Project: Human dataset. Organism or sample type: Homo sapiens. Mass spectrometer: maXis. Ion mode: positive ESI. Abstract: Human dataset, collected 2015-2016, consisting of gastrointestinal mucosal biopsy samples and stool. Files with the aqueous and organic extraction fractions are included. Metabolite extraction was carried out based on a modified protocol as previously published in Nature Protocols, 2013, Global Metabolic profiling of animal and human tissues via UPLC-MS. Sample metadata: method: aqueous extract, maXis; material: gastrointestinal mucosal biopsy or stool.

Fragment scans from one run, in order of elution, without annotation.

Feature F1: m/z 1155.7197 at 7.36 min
136.075 (100)
129.101 (77)
1020.570 (69)
120.081 (68)
522.135 (56)
794.401 (54)
235.019 (48)
315.129 (44)
204.134 (44)
631.337 (42)
907.484 (39)
616.170 (39)
426.268 (38)
313.191 (38)

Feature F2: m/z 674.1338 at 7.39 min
616.174 (100)
521.134 (42)
656.172 (41)
617.181 (40)
120.079 (25)
557.161 (25)
594.161 (25)
136.077 (24)
522.138 (21)
638.151 (20)
580.146 (16)
498.154 (14)
111.075 (14)
159.088 (14)

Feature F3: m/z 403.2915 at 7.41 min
403.293 (100)
115.964 (27)
117.961 (19)
116.972 (13)
211.034 (12)
342.273 (12)
161.004 (11)
179.016 (11)
101.056 (11)
152.030 (11)
128.953 (10)
149.954 (10)
176.974 (10)
159.010 (10)

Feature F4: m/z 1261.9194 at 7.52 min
326.170 (100)
129.100 (63)
794.402 (54)
120.081 (49)
631.340 (45)
343.193 (43)
314.116 (42)
741.319 (42)
183.149 (40)
204.134 (40)
429.181 (37)
315.131 (37)
1020.565 (36)
1021.568 (34)

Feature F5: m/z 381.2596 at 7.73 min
381.258 (100)
171.061 (59)
173.076 (17)
172.066 (10)
313.207 (7)
331.259 (7)
105.076 (5)
135.118 (5)
330.283 (4)
140.993 (4)
185.128 (4)
303.268 (4)
313.249 (4)
141.009 (4)

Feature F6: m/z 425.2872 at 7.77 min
425.284 (100)
215.089 (35)
345.276 (28)
217.103 (23)
154.126 (16)
145.101 (12)
216.095 (12)
362.305 (12)
344.287 (9)
383.084 (9)
106.073 (9)
231.217 (9)
242.965 (9)
347.286 (9)

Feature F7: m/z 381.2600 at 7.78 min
381.259 (100)
171.062 (38)
173.078 (20)
331.265 (5)
172.063 (4)
333.138 (3)
122.103 (3)
178.015 (3)
107.089 (3)
331.220 (3)
235.169 (3)
137.128 (3)
185.953 (2)
207.068 (2)

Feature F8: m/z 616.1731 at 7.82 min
616.176 (100)
557.161 (37)
558.164 (14)
614.178 (6)
559.159 (6)
437.190 (5)
555.166 (5)
331.952 (5)
489.142 (5)
330.983 (5)
437.224 (4)
255.165 (4)
234.049 (4)
327.171 (4)

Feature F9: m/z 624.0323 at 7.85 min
622.029 (100)
540.005 (12)
477.988 (4)

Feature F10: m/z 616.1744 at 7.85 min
616.176 (100)
557.159 (22)
558.163 (12)
614.178 (6)
498.143 (6)
540.000 (5)
555.170 (5)
438.194 (4)
437.198 (4)
372.954 (4)
475.986 (4)
147.962 (4)
274.177 (4)
415.964 (4)

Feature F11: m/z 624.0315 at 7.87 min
622.029 (100)
540.005 (13)
477.988 (4)
558.015 (4)

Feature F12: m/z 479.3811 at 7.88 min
250.176 (100)
251.181 (26)
185.077 (11)
465.190 (11)
252.207 (10)
97.997 (10)
201.001 (9)
297.122 (9)
342.884 (9)
278.904 (8)
372.882 (8)
211.089 (8)
271.207 (8)
280.983 (8)

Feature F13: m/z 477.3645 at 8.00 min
250.176 (100)
477.366 (46)
251.177 (31)
324.917 (9)
334.812 (8)
179.056 (8)
252.180 (8)
218.154 (7)
339.227 (7)
285.035 (7)
135.085 (7)
250.054 (7)
310.130 (7)
191.066 (6)

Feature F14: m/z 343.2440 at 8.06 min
343.243 (100)
146.997 (16)
260.881 (15)
184.213 (14)
299.178 (14)
137.133 (13)
106.038 (13)
214.953 (12)
107.091 (12)
136.060 (12)
197.080 (12)
228.019 (12)
234.999 (12)
233.223 (12)

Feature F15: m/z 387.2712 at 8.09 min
387.270 (100)
333.276 (12)
292.052 (9)
291.946 (9)
300.127 (9)
291.285 (8)
303.198 (8)
97.969 (8)
314.902 (8)
136.935 (8)
121.102 (7)
329.166 (7)
196.169 (7)
131.082 (7)

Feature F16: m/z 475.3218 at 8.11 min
475.324 (100)
119.085 (12)
259.124 (7)
350.028 (7)
177.035 (7)
318.976 (6)
187.007 (6)
294.946 (6)
150.066 (6)
109.068 (6)
124.013 (6)
315.107 (6)
337.170 (6)
117.998 (6)

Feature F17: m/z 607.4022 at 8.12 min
607.400 (100)
423.766 (3)
394.773 (3)
417.968 (3)
135.002 (3)
247.080 (3)
377.259 (3)
425.228 (3)
359.350 (3)
531.032 (3)
430.137 (3)
458.899 (3)
459.798 (3)
219.969 (3)

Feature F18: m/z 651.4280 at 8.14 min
651.428 (100)
381.886 (12)
582.893 (12)
110.009 (11)
618.685 (10)
436.667 (10)
454.414 (10)
390.873 (9)
532.089 (9)
537.036 (9)
590.171 (9)
507.203 (9)
622.023 (9)
609.159 (9)

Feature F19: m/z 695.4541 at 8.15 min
695.451 (100)
602.015 (15)
178.134 (14)
235.176 (13)
353.720 (13)
386.238 (13)
644.863 (13)
428.427 (13)
513.836 (13)
238.906 (13)
302.100 (13)
306.828 (12)
540.289 (12)
186.133 (12)

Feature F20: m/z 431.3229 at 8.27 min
431.323 (100)
133.065 (13)
334.856 (10)
368.931 (10)
158.925 (9)
168.059 (9)
184.075 (9)
185.053 (8)
295.893 (8)
141.161 (8)
363.158 (8)
407.167 (8)
144.984 (8)
161.008 (8)

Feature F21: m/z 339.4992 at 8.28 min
184.207 (100)
200.200 (84)
186.217 (62)
215.146 (49)
268.927 (43)
123.041 (41)
162.950 (39)
297.866 (39)
296.137 (38)
332.217 (38)
281.886 (38)
125.004 (36)
164.973 (35)
162.134 (34)

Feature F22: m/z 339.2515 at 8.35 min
186.219 (100)
265.129 (66)
337.199 (63)
221.031 (62)
200.201 (59)
131.104 (52)
203.016 (51)
263.320 (51)
167.073 (48)
205.011 (47)
214.164 (45)
186.092 (42)
281.169 (42)
330.820 (41)

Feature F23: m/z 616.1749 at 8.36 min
616.173 (100)
557.166 (72)
339.200 (22)
558.167 (22)
314.148 (19)
292.011 (18)
110.069 (17)
154.943 (17)
351.987 (17)
213.156 (16)
501.502 (16)
109.054 (16)
283.016 (16)
558.019 (16)

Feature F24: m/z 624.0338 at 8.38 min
622.029 (100)
540.005 (13)
477.987 (5)

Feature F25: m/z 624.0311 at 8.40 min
622.029 (100)
540.005 (13)
477.988 (5)
558.015 (4)

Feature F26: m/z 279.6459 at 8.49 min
184.073 (100)
118.919 (63)
198.968 (57)
180.955 (49)
162.947 (46)
104.109 (44)
136.930 (41)
149.027 (40)
210.968 (37)
112.993 (36)
139.029 (35)
140.993 (32)
131.003 (31)
124.999 (29)

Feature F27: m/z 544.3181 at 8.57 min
184.066 (100)
124.995 (21)
104.103 (20)
544.314 (15)
483.235 (8)
185.068 (8)
542.310 (5)
258.099 (4)
204.892 (4)

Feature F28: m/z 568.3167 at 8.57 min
184.065 (100)
104.103 (32)
568.317 (13)
124.995 (10)
507.228 (6)
186.075 (5)
185.069 (4)

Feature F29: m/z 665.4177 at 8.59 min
665.418 (100)
622.006 (16)
663.396 (3)
129.095 (3)
133.078 (3)
623.008 (2)
539.980 (2)
136.071 (2)
109.095 (2)
412.964 (2)
215.987 (2)
228.214 (2)
549.310 (2)
217.078 (2)

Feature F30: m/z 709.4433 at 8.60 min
709.440 (100)
269.203 (4)
380.076 (4)
124.077 (4)
333.880 (4)
359.166 (4)
120.082 (4)
423.685 (4)
129.103 (4)
138.130 (4)
144.071 (4)
130.102 (4)
169.127 (4)
77.021 (4)

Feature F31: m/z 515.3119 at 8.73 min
459.246 (100)
104.106 (47)
146.980 (25)
313.272 (20)
460.248 (18)
415.218 (13)
184.070 (11)
314.278 (10)
478.325 (8)
486.271 (6)
515.310 (6)
147.982 (5)
240.096 (5)
172.953 (5)

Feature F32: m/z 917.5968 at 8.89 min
339.288 (100)
480.306 (79)
438.296 (77)
340.294 (39)
482.262 (34)
266.280 (33)
439.299 (27)
481.309 (26)
462.297 (23)
420.282 (23)
155.012 (22)
284.291 (20)
104.108 (12)
482.373 (12)

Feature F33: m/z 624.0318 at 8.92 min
622.029 (100)
540.005 (12)
477.988 (5)
558.015 (5)

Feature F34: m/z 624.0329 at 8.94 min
622.029 (100)
540.005 (12)
477.987 (4)
558.015 (4)

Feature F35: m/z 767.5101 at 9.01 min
767.510 (100)
132.082 (4)
560.818 (3)
110.069 (3)
448.307 (3)
453.740 (3)
485.727 (3)
114.093 (3)
213.085 (3)
356.075 (3)
408.211 (3)
510.336 (3)
671.376 (3)
618.279 (2)

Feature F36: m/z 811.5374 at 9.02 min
811.534 (100)
129.100 (8)
238.117 (8)
184.074 (7)
460.267 (7)
623.291 (7)
201.126 (6)
661.490 (6)
613.449 (6)
220.145 (6)
511.302 (6)
582.129 (6)
620.371 (5)
120.089 (5)

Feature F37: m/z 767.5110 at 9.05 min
767.509 (100)
120.081 (10)
109.923 (7)
449.199 (6)
488.776 (6)
157.081 (6)
203.098 (6)
322.146 (6)
475.010 (6)
579.810 (6)
240.133 (5)
299.318 (5)
329.027 (5)
450.192 (5)

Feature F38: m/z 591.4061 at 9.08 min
591.407 (100)
473.246 (2)
556.440 (1)
282.178 (1)
533.265 (1)
104.106 (1)
332.017 (1)
403.845 (1)
221.111 (1)
474.179 (1)
432.089 (1)
351.219 (1)
416.080 (1)
136.066 (1)

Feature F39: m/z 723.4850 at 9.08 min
723.485 (100)
529.778 (9)
245.078 (8)
405.857 (8)
383.189 (8)
170.080 (7)
455.201 (7)
721.221 (7)
144.126 (7)
251.108 (7)
208.102 (7)
376.174 (7)
142.933 (6)
198.979 (6)

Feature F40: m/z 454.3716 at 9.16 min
280.300 (100)
281.299 (48)
298.309 (21)
341.297 (19)
321.245 (18)
89.060 (17)
133.086 (15)
294.888 (14)
357.186 (13)
438.367 (13)
124.017 (12)
227.137 (12)
280.351 (12)
281.026 (12)

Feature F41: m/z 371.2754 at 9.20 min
371.275 (100)
124.090 (7)
154.932 (6)
354.943 (4)
288.827 (4)
289.932 (4)
214.004 (4)
244.925 (4)
328.993 (4)
146.975 (4)
174.967 (4)
109.068 (4)
141.000 (4)
311.335 (4)

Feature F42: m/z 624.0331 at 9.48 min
622.029 (100)
540.005 (12)
477.987 (5)

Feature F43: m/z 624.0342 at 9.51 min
622.029 (100)
540.005 (12)
477.989 (5)

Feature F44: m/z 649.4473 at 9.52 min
649.449 (100)
184.073 (18)
371.155 (4)
375.251 (3)
301.138 (2)
233.897 (2)
457.168 (2)
449.802 (2)
309.098 (2)
135.087 (2)
175.091 (2)
282.143 (2)
157.096 (2)
500.198 (2)

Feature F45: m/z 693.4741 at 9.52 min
693.475 (100)
301.143 (5)
258.120 (5)
120.078 (5)
208.056 (5)
269.935 (5)
608.306 (5)
401.121 (5)
674.462 (4)
433.880 (4)
359.757 (4)
649.014 (4)
485.224 (4)
493.464 (4)

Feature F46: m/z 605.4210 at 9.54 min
605.421 (100)
301.143 (3)
445.286 (2)
210.181 (2)
184.076 (2)
342.302 (2)
302.139 (2)
418.907 (2)
379.021 (2)
277.127 (2)
186.153 (2)
343.086 (2)
402.193 (2)
463.214 (2)

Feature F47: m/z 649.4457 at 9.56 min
649.444 (100)
184.071 (24)
375.247 (10)
371.160 (8)
452.022 (6)
460.386 (6)
501.163 (6)
283.096 (5)
460.501 (5)
331.974 (5)
336.167 (5)
466.243 (5)
324.258 (5)
364.223 (5)

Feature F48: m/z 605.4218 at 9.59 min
605.421 (100)
184.070 (12)
331.225 (11)
119.087 (9)
279.974 (9)
416.043 (8)
484.296 (8)
351.167 (8)
371.225 (7)
469.219 (7)
149.057 (7)
412.184 (7)
341.369 (7)
419.169 (7)

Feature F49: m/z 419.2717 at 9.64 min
419.275 (100)
315.222 (22)
104.086 (12)
293.132 (12)
105.067 (12)
222.935 (12)
403.150 (12)
102.134 (11)
179.013 (11)
163.150 (11)
124.998 (11)
357.240 (11)
196.935 (10)
235.166 (10)

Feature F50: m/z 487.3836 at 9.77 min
487.384 (100)
419.181 (19)
313.273 (12)
294.953 (8)
345.816 (8)
225.128 (7)
427.263 (7)
164.947 (7)
197.957 (7)
313.901 (7)
420.177 (7)
423.152 (7)
441.331 (7)
446.171 (7)

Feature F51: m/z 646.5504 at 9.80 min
210.184 (100)
227.210 (73)
385.309 (42)
384.325 (41)
403.325 (38)
646.545 (36)
211.189 (34)
209.196 (28)
420.345 (28)
402.335 (20)
629.520 (20)
437.372 (20)
349.281 (19)
228.195 (18)

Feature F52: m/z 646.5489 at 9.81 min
210.185 (100)
227.210 (80)
385.309 (46)
402.335 (39)
403.319 (32)
629.519 (30)
386.314 (26)
211.191 (20)
646.549 (20)
184.073 (19)
228.208 (19)
367.301 (18)
209.203 (16)
421.357 (15)

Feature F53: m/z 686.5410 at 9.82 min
459.354 (100)
460.354 (29)
385.178 (10)
495.234 (7)
377.934 (7)
383.187 (7)
385.246 (7)
459.290 (7)
156.959 (6)
226.000 (6)
680.121 (6)
117.054 (6)
328.223 (6)
459.780 (6)

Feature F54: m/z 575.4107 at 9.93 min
575.412 (100)
301.136 (24)
495.900 (14)
107.084 (14)
342.755 (13)
320.859 (13)
321.238 (12)
379.029 (12)
572.029 (12)
207.171 (11)
320.098 (11)
546.200 (11)
220.842 (11)
120.964 (11)

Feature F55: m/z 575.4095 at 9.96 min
575.411 (100)
301.137 (16)
184.072 (14)
374.041 (11)
393.203 (11)
549.680 (10)
274.951 (10)
307.176 (9)
309.976 (9)
372.053 (9)
493.300 (8)
200.902 (8)
74.099 (8)
195.007 (8)

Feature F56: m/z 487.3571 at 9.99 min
487.358 (100)
159.008 (16)
167.032 (15)
314.271 (11)
394.414 (11)
280.986 (11)
441.249 (11)
224.088 (10)
469.843 (9)
228.980 (9)
295.189 (9)
343.219 (9)
135.078 (9)
209.006 (9)

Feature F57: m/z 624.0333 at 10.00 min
622.029 (100)
540.005 (12)
477.988 (5)
558.015 (4)

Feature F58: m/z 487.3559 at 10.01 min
487.357 (100)
104.958 (16)
288.013 (14)
221.140 (13)
335.230 (13)
253.153 (12)
168.957 (12)
276.998 (11)
190.105 (11)
204.982 (11)
392.253 (11)
439.287 (11)
186.969 (11)
114.975 (11)

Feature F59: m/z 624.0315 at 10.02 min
622.029 (100)
540.005 (13)
477.989 (5)
558.016 (5)

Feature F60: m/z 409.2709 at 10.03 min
113.000 (100)
169.026 (91)
139.016 (10)
273.049 (9)
184.076 (6)
97.064 (6)
225.862 (6)
407.143 (6)
154.988 (6)
165.893 (6)
232.858 (5)
121.018 (5)
301.168 (5)
344.219 (5)

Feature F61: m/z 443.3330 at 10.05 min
443.333 (100)
151.101 (12)
254.122 (10)
393.202 (10)
339.209 (10)
278.884 (10)
181.075 (10)
336.815 (9)
183.132 (9)
266.882 (9)
282.050 (9)
229.989 (9)
324.229 (9)
160.996 (9)

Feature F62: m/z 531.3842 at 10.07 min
531.383 (100)
475.208 (17)
447.220 (12)
126.098 (9)
150.949 (9)
186.071 (9)
168.953 (8)
200.015 (8)
415.921 (8)
173.129 (8)
209.081 (8)
529.151 (8)
177.006 (7)
496.108 (7)

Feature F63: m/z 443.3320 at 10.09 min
443.330 (100)
378.839 (12)
210.183 (9)
121.082 (9)
218.036 (9)
319.223 (8)
343.856 (8)
370.322 (8)
104.007 (8)
203.182 (8)
276.939 (8)
193.085 (8)
382.376 (8)
350.787 (8)

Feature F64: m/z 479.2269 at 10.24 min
479.227 (100)
140.991 (9)
154.963 (9)
151.154 (8)
172.975 (7)
316.184 (7)
143.090 (6)
234.922 (6)
469.778 (6)
207.893 (5)
148.972 (5)
110.951 (5)
434.202 (5)
200.021 (5)

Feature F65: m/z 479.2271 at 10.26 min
479.228 (100)
401.225 (2)
164.919 (1)
397.103 (1)
196.999 (1)
296.064 (1)
354.258 (1)
95.087 (1)
189.093 (1)
122.900 (1)
281.013 (1)
396.893 (1)
418.223 (1)
147.047 (1)

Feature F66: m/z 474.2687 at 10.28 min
147.046 (100)
189.093 (58)
145.066 (29)
103.021 (22)
341.303 (19)
235.098 (19)
149.046 (17)
190.091 (17)
151.035 (16)
134.982 (16)
239.090 (13)
161.106 (13)
133.088 (13)
238.071 (13)

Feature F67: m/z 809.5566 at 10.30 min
809.558 (100)
184.071 (29)
280.120 (11)
199.069 (10)
408.150 (10)
581.386 (9)
187.089 (9)
298.164 (9)
136.062 (9)
554.247 (8)
678.877 (8)
763.415 (8)
357.178 (8)
363.855 (8)

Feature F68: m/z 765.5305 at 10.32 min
765.529 (100)
136.073 (11)
531.114 (8)
763.617 (7)
165.103 (7)
169.073 (7)
387.244 (7)
532.310 (6)
205.085 (6)
298.713 (6)
491.298 (6)
159.093 (6)
271.102 (6)
134.179 (6)

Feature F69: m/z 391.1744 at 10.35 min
391.178 (100)
285.173 (23)
303.189 (14)
267.161 (14)
149.025 (13)
109.106 (12)
168.939 (12)
269.957 (12)
199.005 (12)
340.008 (12)
370.207 (11)
308.815 (11)
346.190 (11)
100.903 (11)

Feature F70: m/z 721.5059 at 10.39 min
721.504 (100)
184.067 (8)
507.551 (7)
475.357 (7)
285.176 (6)
398.208 (6)
479.108 (6)
479.248 (6)
120.082 (5)
138.138 (5)
168.982 (5)
300.137 (5)
557.270 (5)
618.244 (5)

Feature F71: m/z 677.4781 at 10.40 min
677.479 (100)
184.073 (14)
473.097 (4)
238.208 (3)
478.978 (3)
126.004 (3)
367.178 (3)
129.101 (3)
226.112 (3)
250.173 (3)
421.198 (3)
109.106 (3)
143.085 (3)
385.694 (3)

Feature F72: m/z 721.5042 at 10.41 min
721.505 (100)
184.070 (14)
353.824 (11)
150.946 (10)
447.057 (8)
435.296 (8)
570.856 (8)
505.060 (8)
209.089 (7)
256.109 (7)
167.089 (7)
242.991 (7)
291.027 (7)
325.261 (7)

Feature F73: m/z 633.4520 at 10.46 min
633.453 (100)
539.554 (4)
331.282 (4)
301.142 (4)
256.268 (3)
514.264 (3)
133.090 (3)
100.853 (3)
259.143 (3)
345.705 (3)
392.052 (3)
339.099 (3)
426.130 (3)
557.181 (3)

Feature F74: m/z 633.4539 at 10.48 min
633.453 (100)
497.263 (11)
283.273 (7)
397.221 (7)
200.052 (7)
177.106 (7)
184.078 (6)
509.802 (6)
357.215 (6)
288.894 (6)
153.056 (6)
268.884 (6)
351.160 (6)
620.198 (6)

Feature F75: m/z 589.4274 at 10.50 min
589.426 (100)
558.007 (6)
440.087 (3)
489.212 (3)
233.951 (3)
240.952 (3)
336.914 (3)
125.989 (3)
163.986 (3)
266.997 (3)
283.264 (3)
327.016 (3)
341.354 (3)
370.215 (3)

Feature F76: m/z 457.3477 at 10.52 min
457.348 (100)
169.026 (16)
343.312 (10)
171.027 (8)
278.144 (5)
113.000 (4)
232.922 (4)
439.166 (4)
134.982 (4)
209.945 (4)
313.239 (4)
146.126 (4)
184.075 (4)
264.851 (4)

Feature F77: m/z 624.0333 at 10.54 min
622.029 (100)
540.004 (11)
477.988 (4)
558.015 (4)

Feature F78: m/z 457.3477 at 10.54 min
457.347 (100)
169.025 (12)
342.305 (10)
113.001 (7)
363.289 (4)
152.020 (4)
298.995 (4)
195.073 (4)
225.844 (4)
285.163 (4)
375.777 (3)
109.101 (3)
275.248 (3)
135.969 (3)

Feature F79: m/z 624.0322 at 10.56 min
622.029 (100)
540.005 (12)
477.988 (5)

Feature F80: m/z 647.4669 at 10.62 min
647.471 (100)
321.237 (7)
344.900 (5)
464.905 (5)
364.117 (5)
592.182 (5)
363.105 (5)
183.117 (5)
158.960 (4)
303.290 (4)
490.585 (4)
171.118 (4)
292.942 (4)
411.837 (4)

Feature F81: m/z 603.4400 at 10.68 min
603.441 (100)
421.004 (4)
299.876 (4)
403.314 (4)
474.239 (4)
145.068 (4)
183.986 (4)
341.312 (4)
571.189 (3)
177.135 (3)
267.270 (3)
308.131 (3)
481.736 (3)
569.105 (3)

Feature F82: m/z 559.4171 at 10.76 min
559.416 (100)
340.202 (4)
551.504 (4)
417.094 (4)
145.099 (4)
473.214 (4)
550.697 (4)
369.152 (3)
402.269 (3)
396.893 (3)
342.303 (3)
437.165 (3)
426.241 (3)
232.983 (3)

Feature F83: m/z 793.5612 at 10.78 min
793.563 (100)
129.102 (14)
244.164 (9)
444.816 (9)
491.220 (9)
184.071 (9)
501.235 (8)
684.030 (8)
214.083 (8)
296.974 (8)
221.129 (8)
224.976 (8)
391.219 (8)
624.028 (8)

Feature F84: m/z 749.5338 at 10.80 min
749.536 (100)
184.072 (17)
622.030 (8)
651.001 (8)
482.168 (8)
223.102 (7)
641.380 (7)
129.103 (7)
591.128 (7)
293.177 (6)
110.073 (6)
232.822 (6)
169.029 (6)
354.936 (6)

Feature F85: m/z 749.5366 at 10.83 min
749.535 (100)
184.071 (8)
341.307 (5)
129.102 (4)
439.133 (4)
497.122 (4)
631.980 (4)
497.264 (3)
104.131 (3)
110.077 (3)
163.109 (3)
727.850 (3)
407.910 (3)
339.198 (3)

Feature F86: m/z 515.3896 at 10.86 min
515.388 (100)
300.982 (3)
355.201 (3)
151.110 (3)
485.859 (3)
512.782 (3)
222.114 (3)
411.732 (3)
169.018 (3)
201.113 (3)
243.034 (3)
477.205 (3)
103.022 (3)
139.072 (3)

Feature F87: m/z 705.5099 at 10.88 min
705.510 (100)
184.076 (6)
80.994 (3)
619.985 (3)
482.412 (3)
374.216 (3)
367.070 (3)
298.102 (3)
551.336 (3)
185.074 (3)
509.264 (3)
352.215 (3)
433.184 (3)
95.087 (3)

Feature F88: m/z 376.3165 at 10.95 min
376.316 (100)
335.162 (31)
336.164 (24)
333.161 (21)
331.134 (13)
337.199 (13)
122.064 (13)
153.022 (13)
235.096 (13)
229.124 (12)
333.141 (12)
269.081 (12)
374.264 (12)
334.162 (12)

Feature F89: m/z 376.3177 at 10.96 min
376.317 (100)
335.166 (26)
334.168 (16)
331.139 (13)
185.008 (12)
333.151 (12)
336.176 (8)
237.061 (8)
172.998 (8)
189.004 (8)
82.876 (8)
155.008 (7)
235.053 (7)
176.988 (7)

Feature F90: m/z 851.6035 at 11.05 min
851.604 (100)
129.100 (8)
184.070 (7)
352.267 (5)
306.138 (4)
431.064 (4)
89.040 (4)
102.058 (4)
290.983 (4)
419.130 (4)
699.531 (4)
588.048 (4)
120.079 (4)
319.096 (4)

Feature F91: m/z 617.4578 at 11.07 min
617.459 (100)
540.004 (22)
475.989 (7)
351.957 (6)
415.968 (6)
477.989 (6)
558.009 (5)
331.951 (5)
455.983 (4)
457.983 (3)
557.160 (3)
245.937 (3)
414.959 (3)
478.975 (3)
